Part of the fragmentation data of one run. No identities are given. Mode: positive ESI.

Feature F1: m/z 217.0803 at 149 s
[158.0622, 100]
[144.0575, 87]
[184.0436, 50]
[130.0408, 47]
[173.0868, 42]
[145.0539, 34]
[171.0711, 30]
[154.0429, 27]
[146.0733, 20]
[155.0399, 19]
[199.0682, 16]
[157.0550, 14]
[156.0512, 14]
[143.0499, 14]

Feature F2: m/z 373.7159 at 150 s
[269.1182, 100]
[298.0588, 62]
[86.0662, 51]
[354.0526, 44]
[188.1461, 36]
[328.1952, 35]
[151.0535, 31]
[251.1069, 31]
[242.0652, 31]
[129.0770, 28]
[157.1109, 26]
[162.0540, 25]
[127.0086, 23]
[185.1457, 21]

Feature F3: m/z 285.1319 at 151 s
[84.0147, 100]
[93.0411, 93]
[130.0256, 59]
[121.0396, 28]
[91.0255, 24]
[111.0534, 19]
[139.0510, 17]
[95.0569, 15]
[77.0079, 9]
[110.0700, 9]
[170.0766, 7]
[94.0452, 7]
[102.0270, 7]
[176.0860, 6]

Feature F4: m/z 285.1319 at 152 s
[93.0412, 100]
[84.0148, 83]
[130.0254, 50]
[91.0256, 26]
[121.0398, 23]
[111.0538, 19]
[139.0517, 17]
[95.0574, 15]
[110.0704, 10]
[77.0077, 9]
[94.0451, 6]
[102.0273, 5]
[105.0182, 5]
[85.0185, 4]

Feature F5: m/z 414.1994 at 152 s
[127.0076, 100]
[311.1314, 73]
[370.2074, 70]
[371.2100, 14]
[312.1345, 14]
[293.1199, 8]
[145.0199, 8]
[128.0103, 7]
[267.1029, 6]
[186.0858, 6]
[313.1302, 4]
[372.2064, 4]
[129.0045, 3]
[249.0915, 3]

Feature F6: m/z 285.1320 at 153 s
[84.0147, 100]
[93.0413, 95]
[130.0255, 52]
[91.0254, 27]
[121.0394, 23]
[111.0544, 21]
[139.0516, 16]
[95.0573, 15]
[77.0077, 12]
[110.0695, 11]
[105.0174, 7]
[94.0443, 7]
[176.0878, 7]
[102.0273, 6]

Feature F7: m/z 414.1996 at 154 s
[127.0077, 100]
[311.1313, 73]
[370.2074, 68]
[371.2106, 14]
[312.1348, 13]
[293.1194, 9]
[128.0104, 8]
[145.0200, 8]
[186.0867, 6]
[129.0035, 5]
[267.1024, 4]
[372.2061, 4]
[313.1309, 4]
[121.0759, 3]

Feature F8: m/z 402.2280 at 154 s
[342.9987, 100]
[287.0062, 48]
[273.1099, 25]
[341.1441, 20]
[309.1148, 20]
[129.0780, 15]
[344.0016, 15]
[400.1248, 15]
[315.0030, 15]
[400.2170, 14]
[86.0664, 11]
[127.0078, 10]
[202.0676, 9]
[357.0144, 9]

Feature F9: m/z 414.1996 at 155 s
[127.0078, 100]
[311.1312, 70]
[370.2075, 64]
[371.2107, 13]
[312.1340, 13]
[293.1193, 10]
[128.0102, 7]
[267.1027, 6]
[145.0198, 5]
[372.2076, 5]
[129.0048, 4]
[186.0863, 4]
[313.1305, 4]
[249.0912, 4]

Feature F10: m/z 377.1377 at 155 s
[243.0725, 100]
[377.1374, 35]
[172.0667, 15]
[244.0749, 15]
[216.0602, 8]
[200.0633, 6]
[198.0478, 5]
[359.1259, 5]
[173.0697, 2]
[245.0784, 2]
[120.0554, 1]
[217.0638, 1]
[159.0706, 1]
[190.0781, 1]

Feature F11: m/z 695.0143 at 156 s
[226.0667, 100]
[244.0779, 57]
[293.1048, 52]
[315.1195, 49]
[327.1920, 32]
[112.0134, 28]
[377.1383, 27]
[695.0175, 25]
[129.0776, 25]
[204.1160, 25]
[313.1770, 24]
[275.1478, 23]
[693.3597, 23]
[662.3725, 20]

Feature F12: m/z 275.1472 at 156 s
[100.0844, 100]
[84.0147, 49]
[212.1111, 29]
[130.0256, 15]
[170.0394, 14]
[184.1132, 14]
[146.0947, 13]
[142.0264, 8]
[258.1195, 7]
[166.1015, 6]
[101.0875, 5]
[83.0557, 3]
[120.0556, 3]
[114.0284, 3]

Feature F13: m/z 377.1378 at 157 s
[243.0725, 100]
[377.1376, 32]
[172.0669, 17]
[244.0754, 12]
[216.0601, 8]
[198.0480, 6]
[200.0638, 6]
[359.1268, 5]
[173.0702, 3]
[185.0783, 2]
[217.0621, 2]
[120.0555, 1]
[99.0162, 1]
[190.0772, 1]

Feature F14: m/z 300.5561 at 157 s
[185.0789, 100]
[226.0172, 53]
[186.0857, 43]
[242.0422, 41]
[127.0073, 33]
[270.0394, 31]
[125.9999, 30]
[198.0202, 28]
[298.0347, 22]
[241.0341, 21]
[269.0314, 20]
[149.0002, 15]
[297.0283, 15]
[228.0605, 14]

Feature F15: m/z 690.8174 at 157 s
[200.0840, 100]
[201.0706, 90]
[171.1284, 85]
[104.0255, 74]
[218.0972, 69]
[216.0819, 65]
[288.1073, 54]
[429.1139, 53]
[275.1466, 50]
[297.0649, 42]
[101.0437, 40]
[255.0955, 36]
[414.1987, 36]
[145.0383, 35]

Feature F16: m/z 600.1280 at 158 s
[538.1259, 100]
[479.0507, 70]
[556.1365, 44]
[423.0590, 34]
[539.1291, 33]
[482.1345, 26]
[512.1458, 23]
[480.0537, 21]
[127.0077, 18]
[453.0699, 16]
[185.0787, 15]
[557.1398, 14]
[356.9982, 10]
[540.1282, 10]

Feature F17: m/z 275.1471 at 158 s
[170.0394, 100]
[100.0845, 92]
[84.0146, 49]
[212.1112, 25]
[184.1138, 14]
[142.0413, 12]
[146.0946, 11]
[171.0432, 10]
[202.0688, 10]
[130.0258, 9]
[166.1022, 6]
[114.0290, 6]
[120.0554, 6]
[101.0876, 5]

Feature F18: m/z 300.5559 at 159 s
[185.0787, 100]
[226.0174, 44]
[242.0425, 37]
[270.0388, 33]
[186.0864, 32]
[127.0078, 31]
[125.9996, 27]
[198.0191, 27]
[269.0308, 23]
[298.0368, 20]
[149.0002, 19]
[241.0350, 18]
[271.0470, 15]
[297.0268, 11]

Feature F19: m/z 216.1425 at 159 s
[102.0275, 100]
[74.0289, 46]
[160.0534, 12]
[170.1338, 11]
[84.0507, 7]
[144.0573, 6]
[129.0819, 4]
[127.0859, 4]
[145.0309, 4]
[84.0141, 4]
[132.0580, 3]
[184.0555, 3]
[137.0767, 3]
[115.0301, 3]

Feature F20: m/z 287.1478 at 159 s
[112.0855, 100]
[84.0147, 50]
[95.0569, 37]
[158.0951, 22]
[178.1024, 18]
[130.0257, 14]
[224.1125, 11]
[93.0416, 11]
[270.1229, 7]
[129.0772, 6]
[156.0445, 6]
[113.0887, 6]
[142.0267, 6]
[70.0335, 5]

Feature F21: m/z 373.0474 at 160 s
[271.0469, 100]
[299.0432, 59]
[327.0396, 52]
[272.0506, 17]
[188.9993, 13]
[300.0468, 10]
[281.0322, 8]
[149.0008, 8]
[328.0427, 8]
[215.0537, 8]
[253.0351, 7]
[197.0414, 6]
[309.0280, 5]
[176.9984, 3]

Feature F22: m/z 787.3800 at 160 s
[315.1196, 100]
[327.0404, 73]
[244.0783, 73]
[373.0482, 57]
[226.0661, 53]
[273.1049, 48]
[313.1761, 47]
[243.1192, 38]
[414.2010, 38]
[402.1541, 36]
[287.1216, 29]
[186.0668, 29]
[759.2926, 28]
[260.1461, 28]

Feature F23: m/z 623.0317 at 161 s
[623.0319, 100]
[540.0039, 87]
[477.9853, 35]
[558.0149, 27]
[475.9896, 21]
[393.9641, 17]
[455.9833, 17]
[415.9673, 12]
[413.9706, 12]
[541.0068, 9]
[331.9436, 9]
[351.9522, 7]
[457.9774, 6]
[327.0389, 5]

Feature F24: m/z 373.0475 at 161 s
[271.0469, 100]
[299.0436, 56]
[327.0397, 52]
[272.0507, 17]
[188.9996, 12]
[215.0536, 9]
[149.0006, 9]
[300.0469, 9]
[328.0429, 8]
[281.0322, 7]
[253.0353, 7]
[197.0417, 6]
[309.0285, 4]
[169.0440, 4]

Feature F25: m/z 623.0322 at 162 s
[623.0322, 100]
[540.0041, 80]
[477.9858, 31]
[558.0157, 26]
[393.9646, 18]
[475.9894, 17]
[455.9833, 15]
[415.9661, 11]
[413.9713, 11]
[331.9435, 9]
[541.0063, 8]
[351.9513, 7]
[289.9315, 5]
[457.9804, 4]

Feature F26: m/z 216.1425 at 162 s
[123.0552, 100]
[95.0571, 61]
[151.0526, 48]
[81.0405, 14]
[93.0413, 9]
[79.0239, 8]
[105.0430, 8]
[67.0231, 7]
[144.0587, 5]
[95.0228, 5]
[133.0418, 5]
[109.0382, 5]
[102.0271, 4]
[197.0549, 4]

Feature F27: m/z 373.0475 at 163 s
[271.0469, 100]
[299.0433, 58]
[327.0396, 55]
[272.0504, 16]
[188.9995, 12]
[300.0464, 9]
[215.0536, 9]
[281.0318, 8]
[149.0010, 8]
[328.0428, 8]
[253.0350, 6]
[197.0418, 6]
[309.0285, 5]
[176.9984, 3]

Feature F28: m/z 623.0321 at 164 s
[623.0322, 100]
[540.0040, 81]
[477.9859, 31]
[558.0145, 26]
[475.9885, 16]
[393.9632, 16]
[455.9836, 14]
[262.1045, 13]
[413.9714, 11]
[415.9665, 10]
[331.9444, 9]
[541.0076, 9]
[351.9498, 6]
[289.9315, 5]

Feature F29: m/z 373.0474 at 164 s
[271.0470, 100]
[299.0432, 58]
[327.0396, 53]
[272.0504, 16]
[188.9992, 12]
[300.0472, 10]
[215.0535, 9]
[149.0010, 8]
[328.0427, 8]
[281.0321, 8]
[253.0353, 7]
[197.0415, 5]
[309.0279, 4]
[176.9980, 4]

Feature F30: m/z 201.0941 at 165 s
[123.0551, 100]
[160.0539, 88]
[95.0576, 67]
[144.0208, 57]
[142.0421, 44]
[145.0290, 41]
[143.0488, 37]
[115.0278, 33]
[151.0533, 30]
[81.0396, 27]
[170.0389, 22]
[91.0256, 16]
[124.0579, 16]
[93.0421, 11]

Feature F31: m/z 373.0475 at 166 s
[271.0473, 100]
[299.0437, 59]
[327.0399, 53]
[272.0505, 18]
[188.9994, 13]
[300.0467, 9]
[215.0536, 8]
[328.0442, 8]
[149.0009, 8]
[281.0324, 7]
[253.0354, 6]
[197.0417, 6]
[309.0284, 5]
[225.0386, 4]

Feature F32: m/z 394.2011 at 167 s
[262.1526, 100]
[136.0381, 20]
[263.1555, 16]
[394.2013, 5]
[127.0872, 3]
[264.1581, 1]
[137.0405, 1]
[244.1412, 1]

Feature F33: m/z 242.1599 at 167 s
[128.0459, 100]
[100.0482, 77]
[153.0324, 50]
[70.0340, 10]
[181.0295, 8]
[136.9993, 7]
[138.0073, 7]
[154.0368, 6]
[129.0497, 6]
[101.0522, 3]
[181.0544, 3]
[133.0769, 3]
[91.0245, 3]
[223.0729, 3]

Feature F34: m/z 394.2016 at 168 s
[262.1526, 100]
[136.0381, 23]
[263.1554, 17]
[127.0871, 4]
[394.2014, 4]
[137.0406, 2]
[244.1417, 2]
[264.1598, 1]
[120.0550, 1]

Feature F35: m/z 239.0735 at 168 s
[153.0331, 100]
[239.0735, 30]
[181.0300, 15]
[138.0078, 13]
[137.0012, 9]
[154.0369, 8]
[128.0474, 8]
[153.1156, 7]
[181.0589, 5]
[182.0662, 5]
[129.0789, 4]
[169.0746, 4]
[163.0154, 4]
[135.0553, 4]

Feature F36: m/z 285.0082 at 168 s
[108.0176, 100]
[155.9894, 87]
[92.0209, 71]
[129.9919, 11]
[112.0857, 7]
[84.0144, 7]
[156.9921, 5]
[109.0214, 5]
[110.0331, 5]
[95.0573, 4]
[65.0062, 3]
[93.0240, 3]
[144.0578, 3]
[157.9864, 3]

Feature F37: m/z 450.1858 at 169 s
[239.0740, 100]
[145.0378, 79]
[177.0127, 71]
[130.0257, 70]
[199.0530, 39]
[217.0912, 30]
[99.0274, 25]
[177.9972, 21]
[153.0439, 20]
[195.0249, 18]
[84.0148, 14]
[131.0233, 13]
[120.0549, 12]
[181.0420, 9]

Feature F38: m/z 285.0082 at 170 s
[108.0177, 100]
[155.9896, 82]
[92.0209, 76]
[129.9922, 10]
[110.0328, 5]
[109.0208, 5]
[65.0062, 4]
[131.9897, 4]
[156.9921, 4]
[93.0244, 3]
[80.0193, 3]
[120.0299, 3]
[157.9856, 2]
[219.0273, 1]

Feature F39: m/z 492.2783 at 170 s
[120.0552, 100]
[219.1321, 76]
[86.0671, 51]
[247.1293, 35]
[133.0366, 31]
[246.1301, 21]
[279.1575, 20]
[166.0647, 16]
[129.0788, 12]
[230.1231, 12]
[185.1467, 10]
[229.1032, 10]
[220.1356, 9]
[136.0513, 9]

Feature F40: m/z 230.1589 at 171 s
[98.0321, 100]
[87.0148, 33]
[127.0080, 28]
[116.0446, 24]
[70.0331, 22]
[86.0304, 4]
[69.0017, 4]
[99.0343, 4]
[99.9947, 3]
[68.0183, 2]
[143.0031, 2]
[186.0814, 2]
[91.0257, 2]
[69.0247, 1]

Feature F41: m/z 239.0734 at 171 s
[153.0316, 100]
[181.0310, 23]
[239.0725, 15]
[138.0065, 12]
[169.0753, 11]
[181.0567, 9]
[91.0249, 9]
[79.0243, 9]
[105.0420, 8]
[93.0424, 7]
[197.0515, 7]
[119.0591, 7]
[149.0757, 6]
[154.0406, 6]

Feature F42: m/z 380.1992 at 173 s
[301.1181, 100]
[187.1253, 58]
[267.1201, 55]
[86.0671, 50]
[166.0654, 44]
[120.0555, 30]
[148.0379, 30]
[273.1189, 29]
[284.0919, 27]
[102.0268, 26]
[166.0396, 23]
[380.1991, 22]
[215.1220, 21]
[290.1761, 19]

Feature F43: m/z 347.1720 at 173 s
[120.0545, 100]
[86.0674, 41]
[185.0748, 40]
[171.1289, 36]
[231.0826, 30]
[199.1250, 28]
[166.0664, 22]
[214.0528, 21]
[168.0441, 20]
[84.0150, 17]
[146.0384, 17]
[270.1926, 14]
[249.0926, 14]
[140.0474, 13]

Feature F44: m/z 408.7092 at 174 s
[209.1221, 100]
[120.0553, 98]
[237.1189, 69]
[406.2369, 64]
[166.0655, 57]
[336.1932, 45]
[318.1820, 43]
[110.0446, 39]
[236.1338, 38]
[164.0972, 24]
[388.2263, 21]
[86.0671, 16]
[210.1258, 13]
[207.0947, 10]

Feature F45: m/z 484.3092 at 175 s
[169.0768, 100]
[141.0788, 45]
[268.1519, 34]
[197.1103, 24]
[169.1132, 21]
[120.0554, 19]
[129.0778, 12]
[86.0671, 11]
[70.0333, 11]
[185.1450, 11]
[240.1556, 11]
[217.1369, 10]
[170.0780, 9]
[353.2458, 8]

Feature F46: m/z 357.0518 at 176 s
[255.0511, 100]
[283.0478, 51]
[311.0439, 43]
[256.0546, 15]
[284.0501, 7]
[199.0577, 7]
[312.0473, 6]
[188.9995, 5]
[237.0399, 4]
[149.0008, 4]
[265.0362, 4]
[181.0457, 3]
[133.0047, 3]
[227.0546, 3]

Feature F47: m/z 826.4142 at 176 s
[247.1304, 100]
[826.4125, 85]
[219.1319, 76]
[278.1019, 64]
[353.1365, 58]
[250.1027, 57]
[474.2678, 55]
[467.1855, 54]
[228.1187, 52]
[120.0562, 34]
[637.3347, 34]
[360.2184, 32]
[327.1931, 31]
[248.1339, 29]

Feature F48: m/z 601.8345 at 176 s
[311.0448, 100]
[259.1152, 75]
[515.2463, 73]
[545.2580, 49]
[299.1279, 47]
[336.1816, 42]
[556.2907, 41]
[329.1400, 40]
[243.1178, 36]
[245.0645, 35]
[120.0541, 33]
[516.2500, 32]
[313.1084, 30]
[86.0675, 30]

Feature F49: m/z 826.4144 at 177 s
[327.1930, 100]
[826.4135, 47]
[278.1008, 46]
[250.1041, 46]
[213.1429, 44]
[185.1456, 37]
[335.1258, 33]
[500.2108, 27]
[614.2570, 25]
[462.2670, 22]
[490.2627, 19]
[328.1955, 18]
[280.1164, 17]
[450.1594, 16]

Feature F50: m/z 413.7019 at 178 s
[120.0553, 100]
[185.1456, 75]
[136.0520, 63]
[213.1429, 43]
[327.1919, 41]
[250.1046, 39]
[166.0654, 35]
[278.1020, 26]
[86.0672, 24]
[217.0799, 20]
[228.1181, 19]
[229.1390, 18]
[335.1272, 16]
[261.0736, 13]

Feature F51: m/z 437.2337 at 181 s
[221.1119, 100]
[120.0555, 49]
[176.0870, 20]
[222.1149, 15]
[177.0829, 14]
[158.0750, 10]
[101.0435, 9]
[189.1048, 8]
[249.1086, 8]
[143.0945, 8]
[132.0776, 6]
[121.0590, 6]
[205.0797, 6]
[160.0898, 4]

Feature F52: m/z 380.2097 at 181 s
[120.0557, 100]
[378.2103, 25]
[86.0669, 20]
[233.1486, 17]
[185.0771, 16]
[135.0564, 13]
[105.0431, 10]
[146.0381, 8]
[127.0093, 8]
[188.0492, 8]
[144.0602, 8]
[159.0647, 8]
[176.0880, 7]
[72.0486, 7]

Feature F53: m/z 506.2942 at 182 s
[219.1321, 100]
[147.0538, 88]
[120.0552, 79]
[247.1293, 44]
[86.0670, 31]
[260.1470, 22]
[220.1350, 17]
[243.1173, 13]
[215.1225, 13]
[229.1390, 11]
[183.0929, 11]
[263.0755, 10]
[121.0583, 8]
[130.0257, 8]

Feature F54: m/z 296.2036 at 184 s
[185.0788, 100]
[127.0076, 48]
[125.9999, 23]
[296.2002, 20]
[237.1258, 16]
[186.0829, 9]
[147.0214, 9]
[223.0588, 4]
[278.1724, 4]
[187.0760, 4]
[119.0237, 4]
[175.0188, 3]
[157.0432, 3]
[105.0428, 3]

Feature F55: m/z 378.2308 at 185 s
[120.0553, 100]
[219.1313, 35]
[248.1251, 19]
[230.1127, 15]
[185.0790, 12]
[86.0661, 9]
[121.0588, 9]
[127.0093, 7]
[231.1529, 5]
[220.1347, 5]
[72.0493, 4]
[247.1295, 4]
[186.0845, 4]
[185.1438, 4]

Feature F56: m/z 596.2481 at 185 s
[208.0429, 100]
[159.0625, 87]
[238.0557, 69]
[287.1306, 37]
[256.0675, 34]
[512.2023, 34]
[130.0252, 25]
[179.0286, 21]
[274.0786, 21]
[305.1415, 19]
[202.1082, 16]
[226.0544, 14]
[164.0497, 13]
[127.0867, 12]

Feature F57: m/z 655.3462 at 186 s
[544.2532, 100]
[544.7549, 51]
[219.1328, 46]
[199.1619, 37]
[120.0554, 35]
[247.1295, 34]
[86.0668, 32]
[201.0708, 29]
[495.7240, 27]
[272.1466, 26]
[183.1303, 18]
[545.2592, 18]
[211.1272, 17]
[269.1487, 17]

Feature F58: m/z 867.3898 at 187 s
[434.1899, 100]
[287.1303, 63]
[305.1419, 50]
[359.1552, 28]
[179.0290, 27]
[159.0622, 23]
[435.1934, 22]
[202.1083, 19]
[288.1293, 13]
[306.1449, 9]
[436.1913, 7]
[162.0009, 6]
[127.0872, 6]
[289.1261, 5]

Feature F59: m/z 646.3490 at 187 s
[201.0692, 100]
[199.1620, 42]
[227.1586, 40]
[551.2805, 37]
[437.2317, 35]
[324.6622, 25]
[219.0806, 23]
[86.0667, 22]
[258.0944, 21]
[102.0269, 21]
[360.1812, 17]
[515.2422, 16]
[159.0645, 15]
[308.1860, 14]

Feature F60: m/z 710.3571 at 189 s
[199.1265, 100]
[171.1287, 72]
[294.1339, 31]
[622.0283, 31]
[180.0826, 30]
[364.1431, 29]
[202.0635, 28]
[277.1043, 26]
[707.3475, 22]
[333.1127, 22]
[120.0541, 22]
[211.1256, 22]
[304.1172, 21]
[86.0669, 21]

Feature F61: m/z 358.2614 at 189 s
[127.0072, 100]
[253.1227, 36]
[356.1778, 31]
[299.1299, 21]
[255.0490, 19]
[139.0090, 14]
[130.0615, 12]
[144.0595, 10]
[127.0877, 10]
[273.1103, 10]
[312.1972, 9]
[186.0849, 9]
[143.0037, 8]
[208.1157, 8]

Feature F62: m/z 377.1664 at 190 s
[159.0623, 100]
[122.0016, 19]
[127.0872, 15]
[84.0147, 10]
[160.0656, 10]
[188.0183, 6]
[142.0087, 5]
[130.0253, 5]
[109.0747, 5]
[161.0593, 4]
[248.1161, 4]
[185.0792, 3]
[104.9735, 3]
[234.0278, 2]

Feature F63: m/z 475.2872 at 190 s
[219.1327, 100]
[120.0555, 75]
[247.1295, 59]
[86.0670, 33]
[116.0451, 22]
[220.1360, 17]
[229.1385, 15]
[348.2096, 14]
[185.1450, 11]
[213.1417, 10]
[248.1321, 9]
[72.0486, 8]
[121.0590, 6]
[185.0777, 6]

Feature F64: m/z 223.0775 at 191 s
[167.0392, 100]
[185.0514, 31]
[140.0256, 22]
[223.0752, 17]
[162.0332, 8]
[105.0427, 6]
[91.0256, 4]
[133.0794, 4]
[146.0367, 3]
[119.0593, 3]
[145.0785, 3]
[131.0616, 3]
[77.0091, 3]
[105.0040, 3]

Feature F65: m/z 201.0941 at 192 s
[123.0553, 100]
[95.0572, 62]
[81.0396, 24]
[151.0533, 23]
[93.0410, 10]
[79.0234, 7]
[105.0430, 7]
[67.0225, 5]
[124.0581, 5]
[95.0202, 5]
[133.0412, 4]
[125.0334, 4]
[96.0608, 4]
[109.0386, 3]

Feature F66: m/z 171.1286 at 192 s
[72.0130, 100]
[171.1285, 28]
[83.0558, 19]
[89.0421, 16]
[79.0242, 3]
[123.0577, 3]
[73.0165, 3]
[95.0568, 3]
[81.0420, 2]
[97.0380, 2]
[169.0600, 2]
[125.0357, 1]

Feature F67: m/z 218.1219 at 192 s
[123.0553, 100]
[151.0529, 67]
[95.0573, 47]
[81.0398, 10]
[125.0352, 9]
[105.0428, 7]
[133.0407, 5]
[124.0586, 5]
[141.0683, 4]
[152.0556, 4]
[93.0414, 3]
[79.0230, 3]
[155.0854, 3]
[169.0651, 3]

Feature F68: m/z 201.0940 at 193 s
[123.0556, 100]
[184.0931, 76]
[95.0570, 68]
[185.0998, 52]
[81.0400, 20]
[151.0540, 19]
[157.0662, 19]
[105.0433, 15]
[72.0485, 11]
[93.0413, 11]
[91.0252, 10]
[186.1041, 9]
[79.0237, 8]
[124.0611, 5]

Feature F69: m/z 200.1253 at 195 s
[184.0927, 100]
[200.1251, 66]
[185.0997, 59]
[157.0666, 14]
[186.1038, 5]
[158.0740, 4]
[123.0553, 1]
[95.0565, 1]
[189.0610, 1]

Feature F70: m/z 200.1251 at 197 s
[184.0928, 100]
[200.1250, 65]
[185.0994, 55]
[157.0666, 14]
[186.1016, 6]
[123.0550, 4]
[95.0310, 4]
[95.0580, 3]
[158.0735, 3]
[93.0407, 2]
[81.0392, 1]
[189.0602, 1]
[91.0260, 1]
[156.0621, 1]

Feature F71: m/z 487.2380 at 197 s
[120.0551, 100]
[219.1323, 54]
[136.0517, 52]
[247.1291, 38]
[166.0649, 27]
[228.1183, 16]
[217.0809, 13]
[250.1044, 12]
[121.0587, 12]
[474.2670, 11]
[278.1021, 11]
[86.0673, 10]
[220.1353, 10]
[274.1056, 9]

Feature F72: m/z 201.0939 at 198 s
[95.0571, 100]
[93.0414, 32]
[184.0930, 29]
[91.0250, 27]
[109.0739, 24]
[185.0987, 16]
[67.0224, 13]
[119.0601, 13]
[137.0720, 12]
[81.0404, 8]
[96.0604, 6]
[95.0218, 5]
[157.0661, 4]
[71.0161, 4]

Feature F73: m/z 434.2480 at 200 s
[434.2487, 100]
[348.2084, 23]
[188.0517, 18]
[159.0660, 14]
[330.1966, 7]
[349.2130, 7]
[160.0749, 6]
[236.1348, 5]
[202.0894, 5]
[146.0381, 4]
[86.0662, 4]
[290.1463, 4]
[184.0772, 3]
[87.0140, 3]

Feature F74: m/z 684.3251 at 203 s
[283.0947, 100]
[313.1075, 90]
[295.0959, 86]
[396.1846, 76]
[600.2805, 69]
[188.0522, 66]
[205.0790, 63]
[331.1196, 52]
[612.2792, 51]
[622.0254, 45]
[255.0978, 43]
[630.2923, 42]
[285.1096, 40]
[349.1312, 40]

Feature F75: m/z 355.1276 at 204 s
[251.1102, 100]
[355.1288, 20]
[252.1147, 11]
[128.0450, 8]
[95.0572, 7]
[202.1269, 7]
[127.0080, 7]
[253.1225, 7]
[105.0436, 7]
[212.1843, 6]
[269.1192, 5]
[185.0762, 5]
[131.0611, 5]
[126.9751, 5]

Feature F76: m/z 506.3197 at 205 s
[403.2527, 100]
[462.3281, 63]
[405.2674, 36]
[95.0319, 29]
[464.3426, 28]
[404.2558, 27]
[463.3312, 21]
[113.0447, 11]
[406.2727, 7]
[465.3498, 5]
[153.0698, 4]
[162.0702, 4]
[419.2482, 3]
[506.3193, 2]

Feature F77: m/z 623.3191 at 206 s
[306.1336, 100]
[221.1121, 97]
[249.1089, 62]
[205.0797, 45]
[188.0515, 41]
[540.0046, 31]
[307.1366, 20]
[391.2267, 15]
[222.1151, 15]
[477.9848, 12]
[143.0947, 12]
[558.0159, 12]
[318.1697, 11]
[120.0554, 11]

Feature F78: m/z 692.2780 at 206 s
[280.0533, 100]
[234.0454, 79]
[309.1390, 76]
[310.1421, 51]
[645.4113, 50]
[588.2653, 34]
[130.0250, 34]
[570.2558, 26]
[273.1714, 25]
[311.1399, 19]
[262.0430, 19]
[646.4130, 17]
[689.4081, 16]
[520.3607, 16]

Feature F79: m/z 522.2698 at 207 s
[419.2302, 100]
[205.0792, 58]
[188.0509, 56]
[127.0078, 51]
[185.0793, 49]
[120.0557, 44]
[478.3070, 40]
[159.0692, 32]
[186.0878, 26]
[420.2346, 26]
[230.0780, 22]
[86.0672, 21]
[480.3245, 19]
[421.2497, 18]

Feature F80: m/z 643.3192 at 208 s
[539.3059, 100]
[643.3181, 57]
[540.3087, 33]
[599.3287, 33]
[273.1067, 31]
[210.0701, 28]
[158.0339, 18]
[600.3304, 11]
[521.2950, 11]
[557.3170, 7]
[541.3126, 6]
[302.1381, 6]
[382.2519, 5]
[116.0444, 5]

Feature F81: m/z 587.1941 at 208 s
[587.1934, 100]
[455.1849, 50]
[437.1728, 49]
[365.1872, 45]
[305.1616, 22]
[366.1890, 13]
[323.1722, 13]
[438.1731, 12]
[456.1870, 12]
[497.1963, 9]
[172.9862, 8]
[263.1240, 7]
[306.1628, 6]
[120.0552, 5]

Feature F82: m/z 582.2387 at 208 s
[237.1701, 100]
[265.1667, 70]
[351.1703, 64]
[369.1837, 45]
[219.1585, 43]
[263.1249, 43]
[536.3130, 33]
[303.1078, 33]
[455.1851, 31]
[185.0780, 27]
[247.1553, 26]
[283.1797, 25]
[365.1839, 25]
[201.1466, 23]

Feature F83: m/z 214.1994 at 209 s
[198.1098, 100]
[184.0928, 84]
[199.1172, 73]
[185.0995, 40]
[157.0669, 38]
[171.0826, 18]
[200.1186, 13]
[93.0406, 7]
[170.0751, 6]
[155.0461, 6]
[158.0740, 5]
[84.9310, 5]
[91.0247, 5]
[186.1042, 5]

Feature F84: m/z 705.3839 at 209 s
[356.2090, 100]
[243.1190, 88]
[203.0848, 60]
[225.1073, 53]
[357.2123, 23]
[328.2130, 22]
[86.0672, 19]
[350.1618, 18]
[244.1222, 12]
[503.2817, 11]
[226.1103, 7]
[204.0873, 6]
[245.1147, 6]
[329.2161, 5]

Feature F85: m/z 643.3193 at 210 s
[539.3046, 100]
[302.1388, 46]
[643.3152, 42]
[273.1070, 33]
[210.0684, 31]
[599.3322, 30]
[540.3073, 25]
[158.0351, 18]
[449.2113, 14]
[600.3309, 11]
[86.0669, 11]
[120.0565, 11]
[171.1292, 10]
[641.3052, 10]

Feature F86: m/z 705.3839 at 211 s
[356.2097, 100]
[243.1189, 100]
[203.0847, 71]
[225.1071, 67]
[86.0671, 31]
[328.2135, 28]
[357.2122, 22]
[350.1610, 20]
[244.1222, 13]
[120.0549, 10]
[503.2846, 8]
[226.1099, 7]
[204.0882, 7]
[329.2186, 6]

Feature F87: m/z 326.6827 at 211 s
[144.0580, 100]
[130.0978, 34]
[188.0517, 24]
[146.0387, 21]
[171.0715, 14]
[127.0097, 11]
[132.0561, 10]
[145.0774, 9]
[185.0779, 8]
[112.0877, 8]
[324.1715, 8]
[118.0400, 6]
[217.0789, 6]
[186.0862, 6]

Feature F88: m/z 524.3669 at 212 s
[421.2994, 100]
[480.3760, 80]
[113.0449, 32]
[481.3802, 32]
[480.3214, 30]
[421.2448, 29]
[127.0077, 29]
[422.3020, 28]
[419.2289, 23]
[185.0791, 22]
[95.0327, 17]
[478.3051, 15]
[311.1321, 13]
[389.2701, 13]

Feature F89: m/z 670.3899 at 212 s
[626.3987, 100]
[249.1703, 70]
[568.2363, 51]
[627.4008, 48]
[628.2581, 26]
[670.3850, 25]
[234.0446, 24]
[567.3248, 22]
[528.2418, 18]
[628.4053, 18]
[280.0533, 16]
[185.0779, 12]
[569.2442, 11]
[136.0534, 11]

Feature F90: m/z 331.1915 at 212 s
[144.0578, 100]
[146.0370, 25]
[188.0513, 15]
[132.0562, 14]
[145.0605, 9]
[171.0713, 9]
[118.0393, 6]
[217.0794, 5]
[170.0393, 4]
[112.0863, 4]
[130.0407, 3]
[147.0408, 3]
[143.0495, 3]
[154.1002, 2]

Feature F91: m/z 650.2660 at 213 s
[234.0453, 100]
[280.0537, 38]
[249.1702, 37]
[528.2417, 26]
[130.0255, 18]
[235.0488, 11]
[216.0334, 11]
[500.2449, 9]
[482.2341, 9]
[529.2450, 9]
[84.0148, 9]
[262.0428, 8]
[250.1755, 5]
[546.2499, 5]

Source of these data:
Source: Aureoboletus mirabilis
MS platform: impact HD
Sample: extract: methanol; setting: wild collected, mushroom festival, rural; material: mushroom fruiting body tissue
Data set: Mount Pisgah Mushrooms 2019 Samples
